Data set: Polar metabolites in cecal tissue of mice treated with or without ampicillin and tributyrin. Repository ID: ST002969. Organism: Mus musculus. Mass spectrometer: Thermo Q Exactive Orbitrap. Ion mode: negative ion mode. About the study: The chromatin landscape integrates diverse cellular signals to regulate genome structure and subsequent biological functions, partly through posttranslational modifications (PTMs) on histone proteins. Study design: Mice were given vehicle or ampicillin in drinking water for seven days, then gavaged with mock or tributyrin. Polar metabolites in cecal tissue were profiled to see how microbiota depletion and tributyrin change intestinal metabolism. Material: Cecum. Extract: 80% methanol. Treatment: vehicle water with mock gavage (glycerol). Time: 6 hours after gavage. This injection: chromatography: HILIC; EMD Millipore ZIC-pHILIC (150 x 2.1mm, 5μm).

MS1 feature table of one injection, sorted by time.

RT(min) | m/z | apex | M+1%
4.83 | 193.051 | 5.6e4 | -
4.83 | 213.077 | 5.5e4 | -
4.83 | 208.986 | 5.5e4 | -
4.83 | 178.051 | 5.5e4 | -
4.83 | 238.109 | 5.3e4 | -
4.83 | 199.061 | 5.2e4 | -
4.83 | 225.113 | 5.1e4 | -
4.83 | 185.046 | 5.0e4 | -
4.83 | 259.119 | 4.8e4 | -
4.83 | 327.218 | 4.8e4 | -
4.83 | 139.077 | 4.8e4 | -
4.83 | 163.040 | 4.8e4 | -
4.83 | 325.202 | 4.7e4 | -
4.83 | 324.132 | 4.4e4 | -
4.83 | 169.087 | 3.9e4 | -
4.83 | 241.108 | 3.9e4 | -
4.83 | 227.093 | 3.9e4 | -
4.83 | 211.061 | 3.8e4 | -
4.83 | 203.129 | 3.8e4 | -
4.83 | 141.092 | 3.6e4 | -
4.83 | 169.051 | 3.4e4 | -
4.83 | 435.252 | 3.3e4 | -
4.83 | 389.270 | 3.3e4 | -
4.83 | 141.056 | 3.2e4 | -
4.83 | 229.072 | 3.1e4 | -
4.83 | 243.088 | 3.1e4 | -
4.83 | 211.055 | 2.8e4 | -
4.83 | 227.129 | 2.7e4 | -
4.84 | 805.505 | 3.0e5 | 62
4.84 | 512.269 | 2.7e5 | 28
4.84 | 502.294 | 2.4e5 | 53
4.84 | 781.504 | 2.2e5 | 64
4.84 | 506.325 | 2.1e5 | 25
4.84 | 554.312 | 2.1e5 | 25
4.84 | 563.268 | 2.0e5 | 48
4.84 | 526.315 | 2.0e5 | -
4.84 | 504.309 | 2.0e5 | -
4.84 | 565.285 | 1.8e5 | 41
4.84 | 464.278 | 1.8e5 | 32
4.84 | 526.351 | 1.6e5 | -
